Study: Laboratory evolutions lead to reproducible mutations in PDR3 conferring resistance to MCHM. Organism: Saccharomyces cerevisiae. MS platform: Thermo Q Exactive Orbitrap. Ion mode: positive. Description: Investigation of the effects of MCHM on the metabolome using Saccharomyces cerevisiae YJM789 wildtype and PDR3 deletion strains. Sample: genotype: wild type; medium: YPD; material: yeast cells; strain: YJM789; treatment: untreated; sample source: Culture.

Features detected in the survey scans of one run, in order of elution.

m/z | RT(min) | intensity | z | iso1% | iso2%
328.139 | 1.74 | 2.5e5 | - | - | -
80.949 | 1.74 | 1.9e5 | - | - | -
260.143 | 1.74 | 1.8e5 | - | - | -
107.967 | 1.74 | 1.8e5 | - | - | -
429.319 | 1.74 | 1.6e5 | - | - | -
555.249 | 1.74 | 1.5e5 | - | - | -
142.939 | 1.75 | 1.6e6 | - | - | -
183.965 | 1.75 | 1.3e6 | - | - | -
340.148 | 1.75 | 1.1e6 | - | - | -
341.267 | 1.75 | 1.0e6 | 1 | 23 | -
217.105 | 1.75 | 6.8e5 | - | - | -
247.140 | 1.75 | 5.8e5 | - | - | -
312.153 | 1.75 | 4.3e5 | - | - | -
511.288 | 1.75 | 4.2e5 | - | - | -
387.224 | 1.75 | 4.0e5 | - | - | -
369.298 | 1.75 | 4.0e5 | - | - | -
261.131 | 1.75 | 3.7e5 | - | - | -
313.052 | 1.75 | 3.3e5 | - | - | -
142.948 | 1.75 | 3.0e5 | - | - | -
215.126 | 1.75 | 2.5e5 | - | - | -
281.136 | 1.75 | 2.2e5 | - | - | -
122.548 | 1.75 | 2.1e5 | - | - | -
140.011 | 1.75 | 1.9e5 | - | - | -
171.113 | 1.75 | 1.8e5 | - | - | -
295.152 | 1.75 | 1.2e5 | - | - | -
290.171 | 1.76 | 2.0e6 | - | - | -
331.111 | 1.76 | 1.5e6 | - | - | -
339.164 | 1.76 | 1.4e6 | - | - | -
144.066 | 1.76 | 1.4e6 | - | - | -
294.155 | 1.76 | 1.3e6 | - | - | -
283.129 | 1.76 | 1.3e6 | - | - | -
140.068 | 1.76 | 1.3e6 | - | - | -
341.182 | 1.76 | 1.1e6 | - | - | -
277.077 | 1.76 | 5.1e5 | - | - | -
338.135 | 1.76 | 4.6e5 | - | - | -
378.133 | 1.76 | 3.1e5 | - | - | -
289.154 | 1.76 | 2.1e5 | - | - | -
297.240 | 1.76 | 1.4e5 | - | - | -
397.220 | 1.76 | 1.3e5 | - | - | -
84.045 | 1.78 | 2.5e6 | - | - | -
217.119 | 1.78 | 1.6e6 | - | - | -
198.088 | 1.78 | 1.2e6 | - | - | -
254.111 | 1.78 | 1.2e6 | - | - | -
203.114 | 1.78 | 1.1e6 | - | - | -
329.182 | 1.78 | 8.5e5 | - | - | -
282.143 | 1.78 | 8.5e5 | - | - | -
415.219 | 1.78 | 2.4e5 | - | - | -
225.124 | 1.78 | 2.1e5 | - | - | -
264.101 | 1.78 | 1.9e5 | - | - | -
64.002 | 1.78 | 1.3e5 | - | - | -
233.104 | 1.79 | 2.5e6 | - | - | -
259.129 | 1.79 | 2.2e6 | 1 | 14 | -
143.082 | 1.79 | 9.6e5 | - | - | -
281.111 | 1.79 | 7.8e5 | - | - | -
125.071 | 1.79 | 6.9e5 | - | - | -
77.037 | 1.79 | 5.9e5 | - | - | -
97.077 | 1.79 | 5.8e5 | - | - | -
385.293 | 1.79 | 4.1e5 | - | - | -
273.167 | 1.79 | 3.0e5 | - | - | -
413.323 | 1.79 | 2.3e5 | - | - | -
425.214 | 1.79 | 2.1e5 | - | - | -
56.050 | 1.80 | 2.7e6 | - | - | -
422.201 | 1.80 | 2.2e6 | - | - | -
604.307 | 1.80 | 2.0e6 | - | - | -
472.277 | 1.80 | 1.9e6 | 1 | 27 | -
245.113 | 1.80 | 1.8e6 | - | - | -
134.081 | 1.80 | 1.7e6 | - | - | -
298.138 | 1.80 | 1.5e6 | - | - | -
582.325 | 1.80 | 1.2e6 | - | - | -
275.135 | 1.80 | 1.1e6 | - | - | -
184.072 | 1.80 | 1.0e6 | - | - | -
315.166 | 1.80 | 9.2e5 | - | - | -
170.043 | 1.80 | 8.9e5 | - | - | -
227.103 | 1.80 | 7.2e5 | - | - | -
266.111 | 1.80 | 5.7e5 | - | - | -
75.064 | 1.80 | 4.4e5 | - | - | -
197.090 | 1.80 | 3.8e5 | - | - | -
57.058 | 1.80 | 3.1e5 | - | - | -
743.179 | 1.80 | 2.7e5 | - | - | -
283.152 | 1.80 | 2.5e5 | - | - | -
56.050 | 1.82 | 2.6e6 | - | - | -
414.235 | 1.82 | 2.6e6 | 1 | 20 | -
436.217 | 1.82 | 2.3e6 | 1 | 19 | -
131.034 | 1.82 | 1.8e6 | - | - | -
191.041 | 1.82 | 1.8e6 | - | - | -
265.122 | 1.82 | 9.4e5 | - | - | -
131.047 | 1.82 | 6.0e5 | - | - | -
172.061 | 1.82 | 6.0e5 | - | - | -
89.072 | 1.82 | 5.9e5 | - | - | -
349.033 | 1.82 | 5.5e5 | - | - | -
322.107 | 1.82 | 5.4e5 | - | - | -
537.303 | 1.82 | 5.4e5 | - | - | -
311.124 | 1.82 | 5.4e5 | - | - | -
57.022 | 1.82 | 5.3e5 | - | - | -
295.114 | 1.82 | 5.0e5 | - | - | -
85.029 | 1.82 | 4.9e5 | - | - | -
371.229 | 1.82 | 4.1e5 | - | - | -
85.053 | 1.82 | 3.7e5 | - | - | -
422.123 | 1.82 | 3.6e5 | - | - | -
75.032 | 1.82 | 3.4e5 | - | - | -
347.044 | 1.82 | 3.3e5 | - | - | -
98.061 | 1.82 | 1.2e5 | - | - | -
261.108 | 1.83 | 1.6e6 | - | - | -
178.009 | 1.83 | 1.5e6 | - | - | -
243.134 | 1.83 | 1.4e6 | - | - | -
282.120 | 1.83 | 1.1e6 | - | - | -
188.103 | 1.83 | 1.1e6 | - | - | -
295.096 | 1.83 | 7.6e5 | - | - | -
271.129 | 1.83 | 6.3e5 | - | - | -
110.522 | 1.83 | 4.8e5 | - | - | -
170.081 | 1.83 | 3.7e5 | - | - | -
243.007 | 1.83 | 3.2e5 | - | - | -
73.029 | 1.83 | 2.2e5 | - | - | -
355.245 | 1.83 | 1.9e5 | - | - | -
103.063 | 1.83 | 1.8e5 | - | - | -
312.117 | 1.84 | 2.5e6 | - | - | -
157.061 | 1.84 | 2.3e6 | - | - | -
175.072 | 1.84 | 2.3e6 | - | - | -
301.130 | 1.84 | 1.8e6 | - | - | -
636.333 | 1.84 | 1.5e6 | - | - | -
401.203 | 1.84 | 1.0e6 | - | - | -
274.140 | 1.84 | 9.6e5 | - | - | -
238.038 | 1.84 | 5.7e5 | - | - | -
557.293 | 1.84 | 4.2e5 | - | - | -
111.056 | 1.84 | 3.5e5 | - | - | -
157.097 | 1.84 | 3.4e5 | - | - | -
335.017 | 1.84 | 3.1e5 | - | - | -
263.106 | 1.86 | 1.4e6 | 1 | 19 | -
624.335 | 1.86 | 1.3e6 | - | - | -
529.299 | 1.86 | 1.3e6 | 1 | 30 | -
587.286 | 1.86 | 1.2e6 | - | - | -
179.049 | 1.86 | 1.1e6 | - | - | -
634.317 | 1.86 | 9.3e5 | - | - | -
609.268 | 1.86 | 5.8e5 | - | - | -
346.047 | 1.86 | 5.5e5 | - | - | -
373.208 | 1.86 | 4.6e5 | - | - | -
258.182 | 1.86 | 3.4e5 | - | - | -
80.050 | 1.86 | 2.7e5 | - | - | -
417.234 | 1.86 | 2.4e5 | - | - | -
269.113 | 1.87 | 2.2e6 | - | - | -
280.139 | 1.87 | 1.7e6 | - | - | -
297.109 | 1.87 | 1.5e6 | - | - | -
229.143 | 1.87 | 1.5e6 | - | - | -
231.098 | 1.87 | 1.2e6 | - | - | -
86.097 | 1.87 | 9.2e5 | - | - | -
130.087 | 1.87 | 8.6e5 | - | - | -
428.250 | 1.87 | 8.5e5 | - | - | -
458.261 | 1.87 | 7.5e5 | - | - | -
251.070 | 1.87 | 7.1e5 | - | - | -
262.129 | 1.87 | 2.9e5 | - | - | -
130.159 | 1.87 | 2.8e5 | - | - | -
228.991 | 1.87 | 2.4e5 | - | - | -
141.114 | 1.87 | 1.6e5 | - | - | -
127.123 | 1.87 | 1.1e5 | - | - | -
471.256 | 1.88 | 1.5e6 | 1 | 28 | -
201.087 | 1.88 | 1.4e6 | - | - | -
302.135 | 1.88 | 9.8e5 | - | - | -
320.182 | 1.88 | 9.3e5 | - | - | -
83.064 | 1.88 | 7.3e5 | - | - | -
357.213 | 1.88 | 7.2e5 | - | - | -
336.311 | 1.88 | 6.7e5 | - | - | -
362.192 | 1.88 | 6.3e5 | - | - | -
566.294 | 1.88 | 5.9e5 | - | - | -
375.188 | 1.88 | 5.9e5 | - | - | -
559.309 | 1.88 | 5.3e5 | - | - | -
274.151 | 1.88 | 5.1e5 | - | - | -
266.075 | 1.88 | 4.8e5 | - | - | -
494.222 | 1.88 | 4.6e5 | - | - | -
54.035 | 1.88 | 4.3e5 | - | - | -
339.140 | 1.88 | 3.5e5 | - | - | -
278.124 | 1.88 | 3.2e5 | - | - | -
126.067 | 1.88 | 2.9e5 | - | - | -
445.229 | 1.88 | 2.5e5 | - | - | -
230.248 | 1.88 | 1.8e5 | - | - | -
300.144 | 1.90 | 2.6e6 | - | - | -
112.051 | 1.90 | 2.3e6 | - | - | -
317.182 | 1.90 | 1.4e6 | - | - | -
303.167 | 1.90 | 1.3e6 | 1 | 14 | -
555.314 | 1.90 | 1.3e6 | - | - | -
432.209 | 1.90 | 1.1e6 | - | - | -
296.124 | 1.90 | 9.9e5 | - | - | -
348.177 | 1.90 | 9.8e5 | - | - | -
274.103 | 1.90 | 6.5e5 | - | - | -
390.187 | 1.90 | 5.8e5 | - | - | -
442.229 | 1.90 | 5.4e5 | - | - | -
380.337 | 1.90 | 2.9e5 | - | - | -
337.185 | 1.90 | 2.9e5 | - | - | -
278.161 | 1.90 | 2.5e5 | - | - | -
86.061 | 1.90 | 2.4e5 | - | - | -
374.204 | 1.90 | 2.3e5 | - | - | -
256.176 | 1.90 | 1.4e5 | - | - | -
203.103 | 1.91 | 2.4e6 | - | - | -
600.336 | 1.91 | 1.9e6 | - | - | -
255.109 | 1.91 | 1.8e6 | - | - | -
337.149 | 1.91 | 1.7e6 | - | - | -
240.096 | 1.91 | 1.7e6 | - | - | -
202.130 | 1.91 | 6.8e5 | - | - | -
373.191 | 1.91 | 6.7e5 | - | - | -
446.225 | 1.91 | 6.4e5 | - | - | -
286.140 | 1.91 | 4.5e5 | - | - | -
